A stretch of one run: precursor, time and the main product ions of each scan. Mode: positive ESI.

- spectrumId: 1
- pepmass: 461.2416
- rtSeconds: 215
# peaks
120.0833 : 3; 138.0937 : 4; 139.0538 : 3; 157.0650 : 9; 180.1042 : 100;
181.1062 : 17; 305.1880 : 40; 306.1933 : 6; 459.2644 : 4; 461.2442 : 13

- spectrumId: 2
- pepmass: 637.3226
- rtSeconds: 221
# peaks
270.1347 : 4; 271.1477 : 9; 283.1456 : 3; 284.1573 : 3; 285.1618 : 8;
329.1538 : 3; 343.1679 : 65; 344.1743 : 100; 345.1781 : 19; 346.1836 : 6;
469.2561 : 15; 470.2603 : 5; 512.2354 : 11; 513.2419 : 3; 635.3093 : 7;
637.3220 : 82

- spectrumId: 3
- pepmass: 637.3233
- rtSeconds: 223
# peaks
148.0766 : 12; 166.0882 : 19; 176.0698 : 3; 180.1037 : 7; 194.0816 : 16;
211.1237 : 4; 271.1454 : 4; 273.1584 : 7; 274.1658 : 4; 285.1590 : 8;
300.1785 : 3; 301.1575 : 15; 302.1618 : 5; 303.1674 : 4; 317.1540 : 5;
319.1659 : 50; 320.1680 : 10; 321.1480 : 3; 321.1843 : 3; 341.1536 : 4;
343.1668 : 43; 344.1753 : 58; 345.1778 : 9; 346.1788 : 3; 375.1371 : 3;
468.2477 : 4; 469.2602 : 9; 470.2712 : 3; 510.2167 : 4; 512.1841 : 3;
512.2391 : 7; 513.1879 : 4; 514.2078 : 4; 634.3360 : 3; 635.3069 : 7;
637.3232 : 100

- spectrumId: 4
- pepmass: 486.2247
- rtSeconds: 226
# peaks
81.0695 : 7; 99.0807 : 16; 124.0760 : 5; 138.0928 : 18; 151.0869 : 7;
168.0691 : 24; 180.1042 : 18; 182.0821 : 15; 193.1008 : 5; 199.1482 : 5;
253.1007 : 5; 258.1194 : 6; 271.2089 : 5; 286.1062 : 6; 287.1990 : 5;
289.1169 : 6; 290.1240 : 4; 301.1536 : 4; 303.1706 : 6; 311.2044 : 5;
327.1356 : 5; 345.1456 : 56; 346.1492 : 11; 349.1404 : 100; 350.1420 : 21;
413.3017 : 6; 431.3159 : 9; 447.2768 : 4; 449.3298 : 18; 465.3168 : 4;
468.2205 : 4; 469.2708 : 4; 470.2253 : 6; 484.2689 : 5; 484.3090 : 16;
486.2270 : 46

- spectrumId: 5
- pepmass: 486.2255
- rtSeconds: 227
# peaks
99.0803 : 6; 117.0680 : 5; 124.0793 : 12; 138.0940 : 20; 159.1188 : 5;
168.0656 : 23; 180.1046 : 17; 182.0853 : 13; 207.1165 : 5; 244.0885 : 6;
251.1480 : 7; 258.1170 : 10; 271.1078 : 5; 315.2341 : 6; 317.1468 : 6;
345.1467 : 50; 346.1483 : 13; 349.1428 : 100; 349.2231 : 9; 350.1437 : 13;
361.1384 : 7; 367.2314 : 30; 369.2355 : 5; 385.2373 : 36; 403.2536 : 33;
404.2530 : 7; 405.2623 : 7; 431.3181 : 19; 447.2791 : 6; 449.3346 : 23;
450.3234 : 6; 467.2133 : 11; 470.2380 : 23; 483.2708 : 6; 484.2990 : 24;
486.2248 : 37

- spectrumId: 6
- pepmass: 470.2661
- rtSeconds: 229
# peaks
124.0752 : 3; 126.0918 : 5; 166.0877 : 4; 178.0867 : 2; 180.1035 : 3;
194.0922 : 2; 211.1246 : 2; 213.1335 : 2; 271.1431 : 2; 272.1550 : 2;
277.2188 : 2; 285.1621 : 9; 286.1652 : 3; 291.1784 : 2; 301.1584 : 4;
303.1725 : 2; 305.2154 : 2; 327.1835 : 2; 343.1714 : 4; 344.1711 : 10;
345.1827 : 52; 346.1848 : 9; 468.2503 : 14; 468.3042 : 2; 470.2668 : 100

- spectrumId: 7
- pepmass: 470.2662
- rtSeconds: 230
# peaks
166.0858 : 6; 180.1010 : 3; 185.1287 : 2; 212.1373 : 2; 213.1355 : 2;
271.1504 : 2; 271.2055 : 2; 272.1453 : 2; 285.1599 : 5; 286.1650 : 3;
301.1566 : 3; 343.1610 : 2; 344.1765 : 8; 345.1824 : 50; 346.1879 : 8;
431.3148 : 2; 467.2955 : 2; 468.2052 : 2; 468.2499 : 9; 470.2663 : 100

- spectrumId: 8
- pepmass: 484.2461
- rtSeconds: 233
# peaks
99.0801 : 6; 180.1012 : 4; 182.0810 : 5; 227.1177 : 5; 241.1343 : 5;
267.1770 : 3; 269.1319 : 8; 281.1296 : 6; 284.1151 : 4; 287.2044 : 3;
299.1433 : 4; 305.1553 : 3; 323.1404 : 9; 345.1470 : 6; 349.1431 : 4;
358.1876 : 6; 359.1626 : 100; 360.1680 : 17; 361.1448 : 4; 385.2363 : 4;
403.2558 : 4; 470.2242 : 5; 482.2651 : 9; 484.2451 : 53

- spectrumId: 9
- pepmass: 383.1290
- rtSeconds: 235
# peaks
126.0920 : 4; 135.0822 : 3; 179.1053 : 3; 242.1450 : 6; 259.1454 : 4;
273.1629 : 10; 301.1569 : 100; 302.1596 : 13; 345.2037 : 5; 347.2291 : 4;
363.2093 : 7; 364.2202 : 3; 367.1667 : 5; 381.1890 : 6; 381.2325 : 8;
383.1310 : 10

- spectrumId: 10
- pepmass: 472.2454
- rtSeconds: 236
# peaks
120.0808 : 3; 168.0679 : 6; 180.1042 : 88; 181.1069 : 12; 303.1726 : 38;
304.1748 : 5; 345.1821 : 3; 347.1617 : 37; 348.1649 : 8; 470.2651 : 5;
472.2463 : 100

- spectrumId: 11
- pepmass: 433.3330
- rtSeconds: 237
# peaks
84.0810 : 5; 85.0642 : 6; 99.0795 : 5; 107.0851 : 10; 123.1159 : 5;
133.1031 : 7; 145.1062 : 8; 147.1169 : 8; 161.1335 : 11; 175.1143 : 6;
180.1018 : 18; 181.1074 : 6; 185.1332 : 8; 199.1544 : 7; 201.1603 : 5;
213.1615 : 12; 229.0754 : 5; 229.1948 : 5; 241.2005 : 5; 253.2014 : 9;
255.2128 : 24; 263.1912 : 7; 271.2102 : 11; 273.2227 : 6; 301.1579 : 10;
309.1722 : 5; 313.2219 : 5; 341.2435 : 6; 379.2841 : 6; 398.3156 : 5;
415.1859 : 11; 415.3275 : 8; 431.2099 : 5; 431.3123 : 11; 431.7154 : 6;
433.3324 : 100

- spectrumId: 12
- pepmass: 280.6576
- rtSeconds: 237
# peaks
76.0413 : 33; 81.0706 : 22; 85.0108 : 49; 101.0455 : 18; 113.0101 : 22;
116.0164 : 48; 133.0354 : 18; 134.0475 : 20; 144.0127 : 36; 144.1021 : 16;
145.0549 : 26; 162.0228 : 100; 183.1273 : 32; 204.1234 : 25; 207.0806 : 18;
217.1234 : 27; 221.1295 : 25; 225.1252 : 19; 229.1417 : 42; 230.1267 : 19;
233.1740 : 20; 246.1367 : 65; 252.8872 : 17; 253.0927 : 16; 264.2373 : 17;
265.1876 : 17; 269.1095 : 15; 272.1436 : 92

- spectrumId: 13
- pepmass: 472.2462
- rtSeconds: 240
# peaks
124.0772 : 4; 168.0670 : 8; 180.1041 : 97; 181.1075 : 9; 303.1719 : 31;
304.1783 : 5; 347.1629 : 48; 348.1649 : 6; 472.2458 : 100

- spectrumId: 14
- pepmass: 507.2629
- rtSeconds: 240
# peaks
144.0822 : 19; 145.1019 : 3; 154.0676 : 4; 162.1164 : 4; 165.0952 : 4;
166.0868 : 20; 171.0949 : 26; 172.0954 : 5; 180.1032 : 34; 181.1046 : 6;
203.0859 : 14; 217.0974 : 8; 220.1041 : 3; 235.1259 : 7; 248.1305 : 4;
260.1289 : 4; 286.1492 : 3; 291.1799 : 4; 292.1778 : 3; 293.1339 : 5;
303.1305 : 3; 303.1736 : 24; 304.1753 : 9; 305.1628 : 3; 309.1636 : 5;
365.1470 : 3; 382.1804 : 44; 383.1815 : 7; 385.1888 : 4; 389.2530 : 3;
436.2614 : 3; 504.2523 : 3; 504.2855 : 5; 505.2471 : 9; 505.3161 : 34;
507.2621 : 100

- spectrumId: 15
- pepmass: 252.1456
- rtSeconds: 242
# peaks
81.0623 : 12; 85.0110 : 30; 85.0280 : 24; 87.0267 : 10; 88.0397 : 100;
90.0434 : 11; 101.0434 : 10; 104.9998 : 9; 110.0592 : 9; 113.0439 : 8;
121.0661 : 12; 130.1021 : 11; 131.9760 : 9; 137.0602 : 39; 151.0088 : 11;
161.1316 : 11; 171.1178 : 9; 184.1402 : 10; 191.0755 : 9; 195.1213 : 9;
207.1448 : 14; 208.1249 : 65; 215.1461 : 9; 231.1196 : 9; 232.1300 : 13;
233.2015 : 8; 242.1042 : 10; 244.1373 : 9; 246.1402 : 52; 247.1382 : 14;
252.1474 : 23

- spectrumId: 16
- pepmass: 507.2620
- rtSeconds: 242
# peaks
124.0772 : 8; 128.0517 : 5; 144.0830 : 22; 157.0725 : 6; 162.1124 : 10;
166.0875 : 15; 171.0944 : 21; 180.1049 : 49; 181.1036 : 4; 197.1301 : 4;
203.0845 : 31; 217.1010 : 11; 217.1286 : 4; 235.1257 : 17; 247.1329 : 6;
291.1724 : 10; 293.1295 : 5; 303.1702 : 44; 304.1730 : 9; 308.1570 : 15;
309.1634 : 7; 365.1577 : 5; 366.1458 : 4; 382.1791 : 64; 383.1804 : 9;
384.1859 : 4; 387.2534 : 4; 411.2461 : 4; 429.2634 : 5; 490.2410 : 4;
504.2563 : 9; 504.2807 : 8; 504.3362 : 4; 505.2401 : 14; 505.3140 : 32;
507.2634 : 100

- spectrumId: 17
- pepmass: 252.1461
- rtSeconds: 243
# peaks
85.0131 : 50; 86.0170 : 20; 88.0387 : 94; 95.0838 : 29; 96.0786 : 17;
105.0018 : 20; 123.1162 : 25; 137.0592 : 62; 137.1331 : 68; 138.1238 : 24;
141.0370 : 20; 153.0997 : 17; 162.1110 : 38; 171.1228 : 76; 175.1018 : 20;
193.1329 : 20; 198.0447 : 20; 204.0896 : 19; 205.1495 : 21; 208.1250 : 17;
209.1051 : 17; 223.0926 : 24; 235.1765 : 20; 244.0877 : 20; 244.1336 : 38;
246.1369 : 100; 252.1469 : 69

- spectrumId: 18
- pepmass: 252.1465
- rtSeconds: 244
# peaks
83.0502 : 16; 85.0067 : 12; 85.0230 : 13; 87.0319 : 14; 88.0380 : 57;
99.0268 : 12; 105.0010 : 27; 110.1070 : 18; 112.0709 : 11; 125.0957 : 12;
130.0641 : 12; 137.1324 : 22; 140.0026 : 13; 144.1069 : 11; 145.0615 : 19;
150.0860 : 15; 151.1473 : 11; 162.1123 : 71; 168.0248 : 13; 171.1216 : 13;
180.0845 : 12; 187.0644 : 19; 187.0955 : 18; 197.0807 : 14; 208.1232 : 16;
213.1060 : 15; 233.1988 : 15; 233.7414 : 15; 242.2042 : 18; 246.1376 : 100;
250.1426 : 13

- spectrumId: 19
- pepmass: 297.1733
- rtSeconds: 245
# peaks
83.0859 : 34; 94.0622 : 10; 120.0792 : 9; 124.0774 : 49; 125.0859 : 49;
126.0920 : 52; 128.0598 : 10; 151.1553 : 12; 162.8076 : 13; 164.0751 : 21;
166.0930 : 9; 174.1330 : 10; 179.0975 : 11; 180.1021 : 15; 191.1419 : 9;
196.1022 : 15; 198.1160 : 11; 201.1516 : 9; 205.1664 : 11; 211.1218 : 28;
212.1281 : 11; 225.1417 : 18; 226.0446 : 14; 255.1306 : 10; 256.1253 : 10;
261.2094 : 10; 269.1265 : 26; 270.1410 : 13; 271.1456 : 10; 273.1669 : 11;
283.1393 : 19; 285.1631 : 31; 288.1736 : 17; 289.1815 : 9; 295.2386 : 12;
297.1730 : 100

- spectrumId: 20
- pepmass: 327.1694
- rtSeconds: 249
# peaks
83.0837 : 4; 85.1018 : 3; 97.0988 : 3; 101.0389 : 2; 107.0428 : 3;
123.0365 : 3; 129.0723 : 3; 147.0680 : 9; 152.1056 : 3; 158.9931 : 4;
159.1154 : 3; 160.0165 : 3; 166.0946 : 5; 185.1328 : 4; 198.0822 : 4;
201.0886 : 3; 202.0858 : 25; 204.1291 : 3; 205.0792 : 3; 237.1660 : 3;
271.1722 : 3; 284.9375 : 3; 285.2844 : 5; 287.1411 : 3; 289.1748 : 7;
291.0803 : 3; 291.2085 : 3; 295.1309 : 3; 296.7127 : 4; 301.1534 : 4;
307.1503 : 4; 307.1931 : 8; 316.1401 : 4; 320.6542 : 4; 325.6519 : 3;
327.1700 : 100

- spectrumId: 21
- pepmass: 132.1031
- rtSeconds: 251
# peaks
86.0965 : 92; 132.1046 : 100

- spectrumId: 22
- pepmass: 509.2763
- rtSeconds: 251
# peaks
86.0963 : 5; 119.0875 : 5; 124.0738 : 7; 133.0573 : 5; 144.0844 : 50;
145.0853 : 15; 159.1161 : 5; 168.1044 : 10; 169.1021 : 7; 180.1033 : 100;
181.1070 : 14; 182.1113 : 5; 195.0600 : 5; 200.1565 : 6; 217.0964 : 9;
218.0922 : 5; 291.1784 : 6; 293.1854 : 8; 303.1753 : 11; 305.1881 : 32;
308.1468 : 10; 365.1721 : 5; 393.2090 : 5; 462.2419 : 5; 481.2543 : 6;
488.3421 : 5; 490.2856 : 5; 491.3423 : 5; 492.2529 : 5; 506.2056 : 6;
506.2436 : 7; 506.2970 : 8; 507.2058 : 8; 507.2387 : 7; 507.3299 : 11;
509.2727 : 63

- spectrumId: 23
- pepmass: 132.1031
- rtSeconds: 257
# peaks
86.0969 : 100; 132.1044 : 81

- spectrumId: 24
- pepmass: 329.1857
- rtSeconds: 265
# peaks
95.0856 : 9; 96.0929 : 5; 119.0883 : 5; 124.0843 : 4; 126.0883 : 5;
134.0491 : 5; 135.1183 : 7; 139.1187 : 5; 148.0700 : 4; 153.1666 : 5;
158.1013 : 8; 159.1185 : 7; 164.0738 : 5; 175.1543 : 5; 193.1236 : 6;
200.0734 : 5; 202.1380 : 7; 204.1052 : 5; 212.1520 : 5; 231.1492 : 7;
257.0210 : 6; 261.0918 : 5; 265.1245 : 5; 274.1341 : 4; 279.1527 : 5;
279.7451 : 5; 284.1691 : 5; 290.1402 : 5; 297.2294 : 5; 309.2190 : 5;
309.6694 : 5; 310.1920 : 5; 311.1019 : 4; 321.6641 : 5; 327.2321 : 30;
329.1860 : 100

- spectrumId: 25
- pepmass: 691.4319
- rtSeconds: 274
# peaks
124.0759 : 7; 180.1038 : 90; 181.1072 : 14; 206.1208 : 6; 218.1192 : 4;
283.1476 : 4; 299.1407 : 5; 300.1440 : 4; 301.1593 : 4; 303.1282 : 3;
303.1725 : 100; 304.1760 : 17; 305.1904 : 7; 343.1671 : 7; 344.1744 : 7;
403.1926 : 3; 443.2329 : 4; 465.2198 : 4; 590.3110 : 4; 659.3176 : 3;
689.3020 : 4; 689.3889 : 7; 691.4330 : 31

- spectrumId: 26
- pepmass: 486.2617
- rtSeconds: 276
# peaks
134.0626 : 4; 152.0731 : 20; 157.1037 : 2; 159.1166 : 3; 166.0885 : 8;
168.1034 : 15; 180.1041 : 47; 181.1074 : 6; 194.0837 : 38; 195.0882 : 6;
271.1479 : 3; 293.1880 : 13; 303.1726 : 5; 305.1876 : 22; 331.1701 : 5;
335.2400 : 6; 353.2492 : 20; 354.2532 : 6; 359.1630 : 36; 360.1649 : 8;
369.2454 : 3; 371.2599 : 79; 372.2628 : 15; 373.2623 : 3; 389.2719 : 11;
449.3297 : 2; 484.2462 : 17; 486.2617 : 100

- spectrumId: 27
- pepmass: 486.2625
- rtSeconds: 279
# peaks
97.0648 : 5; 119.0845 : 5; 121.0891 : 4; 134.0602 : 5; 152.0734 : 23;
155.0880 : 5; 162.1151 : 5; 166.0893 : 14; 168.1028 : 21; 169.1069 : 4;
180.1031 : 49; 181.1061 : 8; 194.0844 : 49; 195.0885 : 6; 197.1319 : 5;
211.1495 : 5; 233.1583 : 5; 271.1458 : 5; 293.1879 : 17; 295.2122 : 4;
305.1892 : 24; 306.1840 : 8; 331.1645 : 5; 332.1855 : 4; 335.2394 : 5;
353.2514 : 32; 359.1608 : 19; 371.2592 : 100; 372.2625 : 19; 389.2722 : 7;
395.2931 : 4; 445.2609 : 5; 447.2889 : 5; 448.2720 : 5; 484.2463 : 9;
486.2598 : 66

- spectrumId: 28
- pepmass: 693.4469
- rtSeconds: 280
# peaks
180.1042 : 100; 181.1079 : 11; 206.1206 : 4; 303.1727 : 41; 304.1771 : 8;
305.1898 : 15; 306.1871 : 3; 691.4349 : 14; 693.4483 : 22

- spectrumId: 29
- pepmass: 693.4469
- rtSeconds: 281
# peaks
180.1035 : 100; 181.1072 : 11; 218.1192 : 3; 303.1732 : 32; 304.1753 : 9;
305.1862 : 17; 306.1928 : 8; 344.1707 : 5; 691.4312 : 17; 693.4479 : 20

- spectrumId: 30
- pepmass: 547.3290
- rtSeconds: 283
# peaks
180.1046 : 5; 225.1413 : 4; 297.1626 : 4; 298.1710 : 4; 299.1777 : 100;
300.1842 : 18; 301.1889 : 4; 355.2640 : 6; 373.2707 : 4; 422.2451 : 9;
423.2577 : 5; 527.2014 : 3; 545.2076 : 5; 545.2961 : 4; 547.3290 : 55

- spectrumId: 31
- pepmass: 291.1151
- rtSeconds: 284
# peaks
93.8579 : 13; 119.0732 : 10; 121.1008 : 10; 122.0586 : 9; 131.0874 : 9;
132.0755 : 10; 133.1017 : 18; 156.0658 : 9; 161.1371 : 12; 162.0268 : 12;
164.0691 : 14; 166.0860 : 22; 168.1026 : 12; 183.0734 : 16; 186.0784 : 10;
202.1152 : 11; 203.1349 : 12; 218.0759 : 10; 218.9836 : 10; 219.0145 : 10;
232.1285 : 9; 243.0747 : 9; 243.1503 : 11; 250.0828 : 9; 252.1392 : 29;
253.1478 : 26; 255.1260 : 11; 261.1460 : 9; 269.0947 : 9; 269.1418 : 18;
272.0833 : 9; 273.1584 : 23; 275.2056 : 13; 289.1005 : 97; 289.1596 : 24;
291.1112 : 100

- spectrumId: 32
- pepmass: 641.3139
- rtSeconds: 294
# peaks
120.0795 : 4; 124.0757 : 4; 148.0782 : 4; 166.0902 : 4; 180.1037 : 100;
181.1076 : 8; 206.0841 : 4; 280.1224 : 4; 301.1052 : 6; 301.1528 : 7;
303.1732 : 10; 305.1854 : 9; 308.1146 : 13; 309.1178 : 3; 314.1050 : 4;
315.1209 : 4; 331.1188 : 5; 347.1625 : 41; 348.1643 : 11; 373.1270 : 5;
374.1307 : 5; 377.1431 : 4; 400.2156 : 3; 429.1683 : 4; 470.2683 : 4;
498.2102 : 6; 499.2101 : 3; 500.2172 : 3; 625.3248 : 4; 639.3319 : 15;
641.3080 : 28

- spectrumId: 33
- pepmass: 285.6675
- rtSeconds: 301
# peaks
81.0711 : 12; 140.1291 : 7; 144.0675 : 18; 159.1179 : 11; 165.0961 : 11;
178.0881 : 11; 180.0954 : 7; 181.1099 : 11; 185.0943 : 11; 189.0428 : 7;
196.1212 : 7; 206.1142 : 18; 207.0560 : 8; 211.0702 : 7; 213.1599 : 7;
215.1232 : 50; 224.1273 : 100; 225.1321 : 11; 226.1257 : 8; 233.1332 : 33;
234.0974 : 11; 241.1023 : 8; 242.1375 : 58; 243.1512 : 11; 245.1456 : 7;
251.1053 : 14; 251.1444 : 41; 252.1447 : 8; 260.1486 : 86; 263.1542 : 14;
265.0167 : 7; 268.1772 : 8; 269.1104 : 12; 271.1272 : 14; 272.1572 : 35;
274.1550 : 10

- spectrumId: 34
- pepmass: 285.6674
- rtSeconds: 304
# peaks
161.1351 : 14; 163.0750 : 8; 165.0956 : 13; 166.0818 : 7; 187.0992 : 11;
196.1164 : 9; 197.1067 : 9; 199.0999 : 12; 203.1035 : 14; 206.1169 : 15;
215.1214 : 73; 217.0766 : 10; 224.1281 : 100; 225.1293 : 13; 233.1329 : 80;
242.1384 : 52; 245.1474 : 10; 251.1441 : 68; 253.1149 : 8; 254.1505 : 8;
260.1469 : 88; 261.1520 : 14; 262.8854 : 8; 263.1516 : 45; 265.1138 : 8;
269.1067 : 8; 269.1624 : 8; 272.1589 : 90; 274.1609 : 20; 275.1451 : 7;
283.1598 : 16

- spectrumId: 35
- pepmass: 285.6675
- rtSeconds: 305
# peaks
95.0869 : 6; 153.0245 : 6; 159.1175 : 7; 169.0990 : 6; 175.1472 : 6;
190.1010 : 6; 197.1086 : 7; 199.1510 : 6; 200.1166 : 8; 204.1056 : 9;
205.1217 : 8; 206.1178 : 28; 207.1134 : 7; 212.1071 : 8; 215.1243 : 37;
224.1296 : 59; 225.1328 : 6; 233.1331 : 54; 242.1374 : 36; 242.8445 : 8;
249.0797 : 5; 251.1437 : 73; 255.1612 : 7; 260.1483 : 100; 263.1521 : 38;
265.1584 : 7; 269.1027 : 5; 272.1592 : 51; 274.1552 : 23; 283.0997 : 5;
283.1651 : 19

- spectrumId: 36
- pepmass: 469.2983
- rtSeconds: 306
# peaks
81.0689 : 16; 95.0848 : 11; 131.0864 : 12; 133.1038 : 10; 147.1187 : 12;
159.1211 : 19; 173.1344 : 11; 337.2568 : 14; 355.2639 : 65; 356.2686 : 22;
373.2726 : 27; 392.2543 : 12; 401.2555 : 31; 410.2564 : 38; 410.7644 : 27;
411.2238 : 39; 412.2194 : 10; 419.2649 : 56; 419.7696 : 24; 428.2719 : 21;
429.2331 : 53; 430.2337 : 15; 431.2843 : 23; 437.2805 : 23; 437.7758 : 14;
446.2821 : 60; 446.7876 : 19; 447.2463 : 100; 448.2478 : 37; 449.2924 : 10;
457.7906 : 56; 458.2856 : 31; 458.7913 : 10; 465.2524 : 83; 466.2539 : 17;
467.2524 : 11

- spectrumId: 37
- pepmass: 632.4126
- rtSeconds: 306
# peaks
159.1197 : 17; 162.1128 : 8; 164.0718 : 9; 180.1077 : 14; 202.0859 : 12;
219.1327 : 9; 220.0995 : 10; 222.1130 : 17; 273.1857 : 8; 291.1772 : 10;
301.1585 : 24; 303.1726 : 12; 305.1822 : 8; 313.1522 : 26; 315.1657 : 24;
327.1667 : 13; 345.1863 : 24; 355.2643 : 53; 356.2751 : 10; 367.1650 : 9;
373.2773 : 28; 400.2164 : 10; 429.2304 : 23; 430.2405 : 9; 446.2786 : 10;
447.2431 : 27; 448.2411 : 16; 465.2513 : 35; 467.2351 : 9; 492.2552 : 9;
494.2427 : 11; 605.3998 : 8; 629.2974 : 12; 630.2955 : 27; 630.3756 : 14;
632.4163 : 100

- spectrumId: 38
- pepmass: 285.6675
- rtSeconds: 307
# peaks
95.0845 : 8; 151.0672 : 5; 161.1362 : 7; 171.0914 : 8; 177.0889 : 10;
178.1006 : 11; 179.0986 : 8; 183.1187 : 8; 184.1056 : 7; 187.1111 : 11;
197.1138 : 6; 199.1538 : 13; 203.0593 : 11; 203.0987 : 5; 206.1168 : 19;
211.1444 : 5; 215.1203 : 77; 223.1203 : 11; 224.1266 : 100; 226.2196 : 8;
233.1312 : 44; 234.1355 : 9; 239.0949 : 6; 242.1388 : 33; 251.1433 : 41;
254.1425 : 10; 255.9297 : 8; 260.1470 : 27; 263.1501 : 19; 264.1558 : 9;
269.1571 : 6; 272.1568 : 54; 274.1689 : 13; 279.1286 : 7; 283.1654 : 7

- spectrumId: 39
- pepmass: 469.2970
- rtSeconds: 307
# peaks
81.0702 : 9; 159.1181 : 22; 161.1328 : 13; 181.1240 : 9; 249.1915 : 7;
355.2670 : 64; 356.2680 : 15; 373.2782 : 33; 374.2831 : 10; 392.2501 : 13;
393.2120 : 10; 395.2923 : 11; 401.2551 : 27; 410.2624 : 47; 410.7555 : 15;
411.2261 : 21; 413.3048 : 26; 415.3225 : 10; 419.2672 : 44; 419.7694 : 19;
428.2750 : 12; 428.7714 : 15; 429.2313 : 39; 431.2775 : 15; 437.2766 : 35;
437.7848 : 16; 446.2824 : 34; 446.7782 : 9; 447.2455 : 75; 448.2487 : 14;
448.7875 : 8; 449.2510 : 8; 457.7903 : 27; 465.2527 : 100; 466.2583 : 21;
467.2617 : 9

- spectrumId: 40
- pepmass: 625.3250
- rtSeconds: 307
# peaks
148.0765 : 17; 161.1368 : 5; 166.0823 : 6; 210.0641 : 10; 273.1601 : 13;
290.1336 : 5; 291.1674 : 6; 299.1487 : 8; 301.1021 : 12; 301.1584 : 8;
303.1755 : 6; 329.1592 : 6; 333.1296 : 9; 334.1324 : 10; 355.2595 : 7;
359.1636 : 5; 373.2808 : 5; 375.1385 : 15; 397.1807 : 6; 422.2094 : 7;
431.2770 : 10; 447.2489 : 5; 464.2218 : 12; 465.2552 : 6; 468.2130 : 7;
482.2257 : 18; 483.2379 : 7; 498.2162 : 8; 500.2389 : 26; 501.2357 : 10;
502.2560 : 7; 607.3079 : 8; 608.3248 : 5; 622.0308 : 13; 623.3021 : 20;
625.3252 : 100

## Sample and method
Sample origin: Mus musculus
Mass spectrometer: maXis
Preparation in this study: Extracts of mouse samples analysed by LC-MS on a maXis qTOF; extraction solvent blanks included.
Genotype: Cd8a knockout
Model: MUP-uPA
Dataset: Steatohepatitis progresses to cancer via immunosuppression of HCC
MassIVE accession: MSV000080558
